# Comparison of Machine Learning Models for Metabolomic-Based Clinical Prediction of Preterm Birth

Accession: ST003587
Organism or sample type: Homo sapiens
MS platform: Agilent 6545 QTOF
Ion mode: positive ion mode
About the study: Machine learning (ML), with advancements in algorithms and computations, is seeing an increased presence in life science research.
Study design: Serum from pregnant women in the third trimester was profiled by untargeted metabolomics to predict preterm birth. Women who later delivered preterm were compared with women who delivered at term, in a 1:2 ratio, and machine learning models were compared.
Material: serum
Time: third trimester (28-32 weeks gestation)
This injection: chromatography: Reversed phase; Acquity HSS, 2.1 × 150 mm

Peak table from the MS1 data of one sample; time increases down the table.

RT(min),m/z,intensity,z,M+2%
4.01,151.073,1.4e3,-,-
4.01,181.102,6.3e2,-,-
4.02,386.203,1.5e3,1,-
4.02,305.147,1.1e3,-,-
4.02,557.293,8.9e2,-,-
4.02,226.106,6.1e2,-,-
4.02,363.161,1.5e3,-,-
4.02,198.110,8.0e2,-,-
4.02,307.161,7.0e2,-,-
4.02,658.366,6.3e2,-,-
4.03,290.158,1.9e3,-,-
4.03,239.088,1.8e3,1,-
4.03,603.333,6.0e2,-,-
4.03,255.120,1.8e3,-,-
4.03,728.381,1.8e3,1,-
4.03,287.145,9.4e2,-,-
4.03,297.129,6.7e2,-,-
4.04,657.364,2.8e3,-,-
4.04,700.387,3.6e3,1,9
4.05,196.058,2.8e3,-,-
4.05,667.376,1.5e3,-,-
4.06,524.282,1.9e3,1,-
4.06,189.050,1.2e3,-,-
4.06,213.073,8.2e2,-,-
4.06,190.083,6.1e2,-,-
4.07,463.289,9.9e2,-,-
4.08,165.048,1.3e3,-,-
4.08,308.688,8.6e2,-,-
4.08,100.075,1.2e3,-,-
4.09,616.368,1.4e3,1,-
4.09,366.237,4.1e3,-,-
4.09,275.079,6.6e2,-,-
4.10,128.107,7.1e2,-,-
4.10,641.365,6.3e2,-,-
4.11,361.181,7.2e2,-,-
4.11,233.074,7.1e2,-,-
4.11,115.040,6.2e2,-,-
4.11,153.090,9.2e2,-,-
4.11,414.198,8.8e2,-,-
4.11,138.054,6.7e2,-,-
